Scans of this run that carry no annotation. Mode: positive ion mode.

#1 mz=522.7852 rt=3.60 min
363.1816:114 327.1010:360 309.0909:118 280.0830:158 279.0798:999 263.1418:213 261.0688:176 251.0852:235 243.1387:105 242.1516:98 235.1232:158 233.0741:89 197.1305:92 185.1310:188 157.1361:514 129.1037:118 116.0726:83 86.0987:192

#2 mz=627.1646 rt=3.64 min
624.0435:64 347.1896:32 304.0576:162 303.0537:999 245.1310:127 145.0521:32 127.0407:38

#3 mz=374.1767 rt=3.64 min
321.0792:34 295.1016:44 293.0838:37 291.0704:32 263.1427:104 209.0943:338 182.1022:101 181.0989:999 166.0898:172 136.0763:44 131.0507:44 130.0676:40 129.1047:37 121.0849:40 120.0824:543 84.0466:133 70.0678:188

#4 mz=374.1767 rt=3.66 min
356.1686:32 321.0812:61 295.1002:81 293.0883:46 263.1422:82 209.0956:234 182.1023:81 181.0993:999 166.0882:183 129.1050:46 121.0849:54 120.0823:628 110.0725:58 84.0463:150 70.0679:213

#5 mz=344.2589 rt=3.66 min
327.1032:87 321.0850:51 309.0900:58 299.1088:71 295.1013:83 235.0850:52 231.1730:147 213.1656:69 186.1721:69 185.1674:628 175.0796:52 132.1014:93 132.0817:55 129.1039:60 120.0822:98 87.1009:51 86.0982:999 72.0829:189

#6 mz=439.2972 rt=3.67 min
428.2657:59 327.2129:129 326.2121:847 293.0854:75 265.0900:98 230.1608:105 229.1575:999 211.1451:148 187.0428:57 183.1518:212 181.0995:69 173.1300:92 129.1041:140 126.0584:74 120.0826:75 116.0731:63 86.0989:180 70.0676:91

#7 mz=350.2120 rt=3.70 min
324.2208:105 302.1061:200 291.0712:180 265.0891:167 263.0740:105 216.1243:212 204.0677:162 202.1106:999 159.0675:231 157.1097:107 145.0506:491 143.0942:126 130.0665:100 129.1042:118 123.1196:247 120.0827:129 102.0936:110 81.0724:111

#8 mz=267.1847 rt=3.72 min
223.0889:125 221.1423:35 204.1151:45 192.0679:59 162.0939:56 161.1090:133 135.1013:82 134.0981:999 119.0619:50

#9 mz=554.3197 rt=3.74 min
476.2699:240 393.2275:271 353.6963:258 353.1917:501 295.1610:225 294.1602:999 279.1365:240 235.1231:253 201.1268:205 187.1112:288 183.1501:256 177.0891:548 159.1146:489 136.0791:228 120.0828:239 110.0732:627 86.0985:458 70.0674:308

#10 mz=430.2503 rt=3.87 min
430.2491:104 332.1776:33 331.6779:66 242.1399:60 217.1309:114 216.1261:999 176.0945:48 159.0670:316 123.1186:140 115.0408:95 102.0933:44 99.0461:41 86.0988:31 84.0831:48

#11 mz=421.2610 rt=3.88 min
385.2362:275 367.2273:123 338.2184:99 337.2174:999 272.1536:87 263.1774:219 231.1465:99 230.1425:709 224.1292:98 216.1255:147 212.1315:339 198.1163:185 196.1356:150 194.1212:121 164.1088:452 150.0943:111 146.1202:156 86.0980:90

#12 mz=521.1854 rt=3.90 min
489.1584:68 328.1082:43 327.1019:157 309.0911:121 291.0805:43 280.0839:153 279.0800:999 261.0696:115 252.0881:31 251.0855:167 233.0747:67

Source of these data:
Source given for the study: food fermentation metagenome
MS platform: maXis
Preparation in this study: Standard ethanol extraction; C18 reversed-phase UHPLC; Bruker maXis Impact QTOF, positive mode data-dependent MS/MS.
Study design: Beverage samples (teas, coffees, juices, sodas, milks, beers, wines, fermented drinks) were profiled by untargeted LC-MS/MS after ethanol extraction. The study catalogues food metabolomes for a food ontology; there is no treatment design.
Run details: method: C18 UHPLC, positive mode, maXis Impact; material: pumpkin beer home brew AS sample; beverage type: grain/grass; extract: ethanol
Study: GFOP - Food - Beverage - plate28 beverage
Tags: food, beverage, GFOP
